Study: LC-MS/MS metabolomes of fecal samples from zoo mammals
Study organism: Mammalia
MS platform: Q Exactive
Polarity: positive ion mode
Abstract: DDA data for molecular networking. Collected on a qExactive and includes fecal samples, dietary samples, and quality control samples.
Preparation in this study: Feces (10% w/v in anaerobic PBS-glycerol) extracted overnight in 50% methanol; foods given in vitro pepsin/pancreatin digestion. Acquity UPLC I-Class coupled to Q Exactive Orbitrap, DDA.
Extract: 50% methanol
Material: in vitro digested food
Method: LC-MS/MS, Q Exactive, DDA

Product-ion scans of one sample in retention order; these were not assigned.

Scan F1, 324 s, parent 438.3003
154.862/5
174.124/6
189.171/6
420.290/21
438.305/100

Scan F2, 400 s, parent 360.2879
81.070/67
95.086/79
96.089/55
109.101/66
110.105/64
122.105/48
135.117/63
136.120/73
148.120/55
150.136/67
162.136/61
216.183/65
217.186/55
248.173/61
249.175/79
263.191/55
277.207/51
360.288/100

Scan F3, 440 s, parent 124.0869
56.965/2
79.018/2
81.014/2
82.065/4
83.060/4
88.023/2
90.020/2
124.087/100

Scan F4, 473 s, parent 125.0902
83.060/34
84.044/7
107.060/6
125.091/100

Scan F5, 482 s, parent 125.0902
83.060/34
84.044/4
107.060/6
125.091/100

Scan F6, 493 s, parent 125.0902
83.060/32
107.060/5
125.091/100

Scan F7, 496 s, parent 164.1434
122.097/10
123.092/85
124.087/30
164.143/100

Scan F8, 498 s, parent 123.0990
82.065/100
83.060/36

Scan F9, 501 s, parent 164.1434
122.096/9
123.092/98
124.087/12
124.095/6
164.143/100

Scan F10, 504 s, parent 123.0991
82.065/100
83.060/31

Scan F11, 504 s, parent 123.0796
82.065/100

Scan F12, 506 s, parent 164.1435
122.096/6
123.092/100
124.087/11
124.095/6
164.143/84

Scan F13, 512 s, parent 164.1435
122.097/5
123.092/100
124.087/10
124.095/5
164.143/62

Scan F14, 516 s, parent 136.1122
121.089/4
136.112/100

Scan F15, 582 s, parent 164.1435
123.092/100
124.087/2
124.095/4
164.143/59

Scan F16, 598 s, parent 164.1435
122.096/4
123.092/89
124.095/4
164.143/100

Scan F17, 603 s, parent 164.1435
122.096/4
123.092/74
124.095/3
164.143/100

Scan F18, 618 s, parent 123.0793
82.065/100

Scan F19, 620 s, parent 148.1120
64.927/17
105.954/8
123.964/94
124.968/7
148.112/100

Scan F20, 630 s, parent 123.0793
82.065/66
83.060/100
107.060/31
107.073/31

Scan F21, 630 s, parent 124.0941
82.065/26
83.060/100
107.060/22

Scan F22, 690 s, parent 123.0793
82.065/100
83.060/64

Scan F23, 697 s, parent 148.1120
64.927/18
105.954/8
123.964/100
124.968/7
148.112/52

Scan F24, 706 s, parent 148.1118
64.927/16
105.954/6
123.964/100
124.968/7
148.112/40

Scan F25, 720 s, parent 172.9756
82.014/18
88.952/3
100.024/100
116.972/23
117.970/24
118.035/40
118.967/9
123.040/33
130.966/4
139.988/11
140.986/14
141.051/13
141.983/5
148.977/5
149.959/8
164.067/2
172.976/9

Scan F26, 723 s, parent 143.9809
56.965/18
62.929/4
70.013/14
79.018/100
88.023/86
91.028/2
97.028/5
102.034/3
103.956/3
111.039/2
120.965/5
121.966/32

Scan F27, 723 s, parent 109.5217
65.993/4
71.940/10
72.937/4
74.998/13
77.999/5
84.003/7
86.006/4
87.004/100
96.009/25
98.014/35

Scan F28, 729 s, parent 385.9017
130.132/5
161.877/5
232.928/19
250.939/6
297.892/10
312.847/9
324.326/100
325.329/36

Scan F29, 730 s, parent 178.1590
83.930/4
84.938/6
96.938/5
102.948/18
112.967/9
114.948/7
115.011/5
119.951/4
125.964/5
126.972/8
128.951/4
132.959/10
137.964/16
140.951/16
141.959/8
142.967/10
155.975/100
178.159/19

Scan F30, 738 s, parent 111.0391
70.040/7
72.937/6
87.004/100
88.004/13
88.023/2
96.009/23
97.010/21
98.007/6

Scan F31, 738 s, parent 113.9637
62.024/3
69.034/4
70.029/3
71.029/100
72.937/9
80.034/46
81.996/4
90.948/4
91.001/69
91.999/11
94.045/9
96.008/2
100.006/8
100.024/6

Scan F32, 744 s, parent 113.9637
62.024/5
69.034/4
70.029/4
71.029/100
72.937/26
80.034/48
81.996/3
89.040/4
90.948/8
91.001/60
91.999/10
94.045/8
100.006/11
100.024/5
113.964/5

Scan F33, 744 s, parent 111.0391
70.040/5
72.937/5
77.999/5
87.004/100
88.004/12
96.009/27
97.009/13

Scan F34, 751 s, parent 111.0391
70.040/6
70.958/3
72.937/4
77.999/4
87.004/100
88.004/8
88.023/3
89.002/3
96.009/29
97.009/12
98.007/3
99.013/4

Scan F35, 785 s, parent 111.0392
56.965/4
70.040/3
70.942/3
70.958/3
72.937/5
77.999/4
87.004/100
88.004/8
88.023/3
90.948/2
96.009/24
97.009/9
99.014/3

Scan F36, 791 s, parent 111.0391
56.965/5
60.045/2
70.942/4
70.958/4
72.937/6
77.999/4
87.004/100
88.004/8
88.023/4
90.948/3
96.009/27
97.010/11
98.007/3
99.013/3

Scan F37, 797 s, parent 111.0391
56.965/7
60.045/3
70.942/5
70.958/5
72.937/4
77.999/4
79.018/2
87.004/100
88.004/10
88.023/8
89.002/3
90.948/2
96.009/24
97.009/13
97.028/4
98.007/2
99.013/3

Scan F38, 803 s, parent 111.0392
55.935/2
56.965/10
60.045/4
70.040/3
70.942/8
70.958/7
72.937/6
77.999/3
79.018/4
87.004/100
88.004/13
88.023/9
89.002/4
90.948/3
96.009/30
97.009/17
97.028/5
98.007/4

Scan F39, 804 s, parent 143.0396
56.965/9
59.931/4
60.958/29
70.013/7
78.997/3
79.018/51
84.960/48
88.023/45
97.008/17
102.013/7
102.021/3
102.033/4
102.970/9
111.039/3
113.964/4
118.967/22
120.024/100
120.965/5

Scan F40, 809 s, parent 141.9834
56.943/5
58.961/7
59.931/13
60.958/21
72.937/9
79.018/8
88.023/6
90.948/5
97.008/14
100.024/24
100.957/6
113.964/19
116.972/5
118.035/9
118.967/100
120.024/81
131.974/8
141.984/18

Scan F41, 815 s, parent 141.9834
56.943/4
58.961/4
59.931/16
60.958/16
72.937/9
82.014/4
97.008/10
100.024/25
100.957/6
101.025/5
113.964/18
116.972/5
118.035/7
118.967/100
120.024/68
123.040/4
131.974/8
141.983/15

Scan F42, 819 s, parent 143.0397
56.965/4
59.931/4
60.958/18
70.013/5
79.018/26
84.960/86
88.023/25
97.008/16
102.013/5
102.022/4
102.970/15
113.964/5
118.967/28
120.024/100
120.965/6
120.981/5
125.023/4
125.986/5

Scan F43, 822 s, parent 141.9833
56.943/5
59.930/16
60.958/12
72.937/9
90.948/4
97.008/8
100.024/23
100.957/5
101.025/5
102.013/4
113.964/19
116.972/7
118.035/9
118.967/100
120.024/53
123.040/4
131.974/8
141.983/17

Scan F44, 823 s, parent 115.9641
56.965/100
57.935/3
70.065/6
72.937/2
74.938/24
92.948/10
97.991/3
115.964/8

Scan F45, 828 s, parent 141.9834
56.943/5
59.931/15
60.958/7
72.937/11
82.014/4
90.948/6
97.008/7
100.024/23
100.957/6
101.025/5
113.964/19
116.972/6
118.035/9
118.967/100
120.024/52
131.974/9
139.988/4
141.984/17

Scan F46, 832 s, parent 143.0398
59.931/3
60.958/7
72.937/2
84.960/100
97.008/11
102.013/3
102.022/3
102.970/19
113.964/6
118.967/18
120.024/61
120.965/4
120.981/6
125.023/3
125.986/5
131.974/2

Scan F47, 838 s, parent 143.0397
56.965/3
60.958/3
72.937/3
79.018/6
84.960/100
88.023/6
97.008/6
102.013/2
102.022/3
102.970/19
113.964/6
118.967/13
120.024/46
120.965/3
120.981/6
125.023/3
125.986/7
131.974/2

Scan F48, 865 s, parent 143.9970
56.965/2
71.049/3
84.960/100
99.044/9
102.970/19
120.024/4
120.965/2
120.981/6
121.966/4
122.019/3
125.986/6
126.955/4
127.039/2
143.997/5

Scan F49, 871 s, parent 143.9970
56.965/2
71.049/2
84.960/100
99.044/9
102.948/2
102.970/19
120.024/4
120.965/2
120.981/6
121.966/3
122.019/3
125.986/6
126.955/5
127.039/2
143.997/5

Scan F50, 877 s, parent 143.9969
56.965/2
71.049/2
84.960/100
85.028/2
99.044/8
102.948/2
102.970/19
120.024/4
120.966/2
120.981/6
121.966/4
122.019/5
125.986/6
126.955/4
127.039/3
143.997/5

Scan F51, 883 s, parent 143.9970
56.965/2
84.960/100
99.044/8
102.970/19
120.024/4
120.981/6
121.966/3
122.019/3
125.986/6
126.955/3
127.039/2
143.997/4

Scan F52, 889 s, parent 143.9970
84.960/100
99.044/7
102.970/20
120.024/4
120.981/7
121.966/3
122.019/3
125.986/6
126.955/3
143.997/5
